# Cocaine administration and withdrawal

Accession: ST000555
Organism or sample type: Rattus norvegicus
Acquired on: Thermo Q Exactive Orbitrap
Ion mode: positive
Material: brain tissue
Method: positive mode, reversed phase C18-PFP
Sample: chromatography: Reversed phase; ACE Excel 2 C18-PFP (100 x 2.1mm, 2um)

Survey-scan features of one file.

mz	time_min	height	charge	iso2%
684.7	2.87	3.7e4	1	-
998.4	2.87	3.3e4	-	-
957.1	2.87	3.1e4	-	-
708.2	2.87	2.8e4	-	-
802.8	2.87	2.4e4	-	-
529.2	2.88	1.0e5	-	-
468.6	2.88	9.8e4	-	-
373.1	2.88	7.2e4	-	-
679.1	2.88	6.9e4	-	-
535.0	2.88	5.1e4	-	-
665.5	2.88	4.8e4	-	-
822.2	2.88	4.8e4	-	-
833.8	2.88	4.7e4	-	-
792.4	2.88	4.7e4	-	-
834.7	2.88	4.6e4	-	-
972.4	2.88	4.6e4	-	-
821.4	2.88	4.3e4	-	-
596.9	2.88	3.5e4	1	-
657.4	2.88	3.4e4	-	-
694.8	2.88	3.3e4	-	-
719.5	2.88	3.1e4	-	-
695.5	2.88	2.9e4	-	-
857.2	2.88	2.5e4	-	-
837.7	2.88	2.4e4	-	-
624.9	2.88	1.1e5	-	-
789.1	2.88	9.2e4	1	-
885.2	2.88	5.3e4	-	-
656.6	2.88	4.8e4	-	-
824.2	2.88	4.2e4	1	-
661.3	2.88	4.2e4	-	-
646.1	2.88	3.8e4	-	-
662.2	2.88	3.6e4	-	-
657.8	2.88	3.4e4	-	-
418.3	2.88	3.0e4	-	-
559.0	2.88	2.6e4	-	-
853.8	2.88	2.5e4	-	-
555.2	2.88	2.5e4	-	-
617.1	2.89	8.1e4	-	-
831.5	2.89	6.2e4	1	-
900.3	2.89	6.0e4	-	-
892.5	2.89	5.3e4	-	-
275.2	2.89	4.8e4	-	-
823.1	2.89	4.7e4	-	-
828.7	2.89	4.6e4	-	-
768.4	2.89	3.9e4	-	-
644.8	2.89	3.4e4	-	-
893.9	2.89	3.0e4	-	-
735.3	2.89	2.9e4	-	-
968.5	2.89	2.8e4	-	-
887.3	2.89	2.7e4	-	-
515.0	2.89	2.6e4	-	-
889.3	2.89	2.4e4	-	-
486.7	2.89	1.1e5	-	-
675.5	2.89	1.0e5	-	-
820.9	2.89	5.9e4	-	-
776.1	2.89	5.5e4	-	-
768.7	2.89	5.1e4	-	-
411.8	2.89	4.2e4	-	-
937.9	2.89	4.2e4	-	-
588.1	2.89	3.4e4	-	-
669.0	2.89	3.3e4	-	-
780.7	2.89	3.2e4	-	-
915.6	2.89	3.1e4	-	-
977.5	2.89	2.9e4	-	-
453.8	2.89	2.8e4	-	-
869.0	2.89	2.8e4	-	-
917.1	2.89	2.6e4	-	-
727.0	2.90	6.0e4	-	-
891.8	2.90	5.8e4	-	-
936.2	2.90	5.2e4	-	-
875.0	2.90	5.2e4	-	-
300.2	2.90	4.9e4	1	-
277.4	2.90	4.9e4	-	-
540.9	2.90	4.8e4	-	-
858.8	2.90	4.4e4	-	-
663.3	2.90	4.2e4	-	-
979.0	2.90	4.1e4	-	-
885.8	2.90	3.5e4	-	-
863.8	2.90	3.3e4	-	-
919.0	2.90	3.3e4	-	-
303.6	2.90	3.1e4	-	-
914.8	2.90	2.8e4	-	-
952.9	2.90	2.7e4	-	-
930.5	2.90	2.6e4	-	-
921.6	2.90	2.4e4	-	-
439.9	2.91	1.1e5	-	-
865.1	2.91	1.1e5	1	-
438.9	2.91	1.1e5	-	-
440.8	2.91	1.0e5	-	-
198.2	2.91	1.0e5	-	-
856.4	2.91	9.4e4	-	-
900.9	2.91	8.1e4	-	-
876.0	2.91	6.0e4	-	-
935.3	2.91	5.0e4	-	-
750.4	2.91	4.4e4	-	-
941.4	2.91	4.2e4	-	-
686.4	2.91	4.1e4	-	-
891.5	2.91	3.7e4	-	-
644.2	2.91	3.3e4	-	-
659.9	2.91	3.2e4	-	-
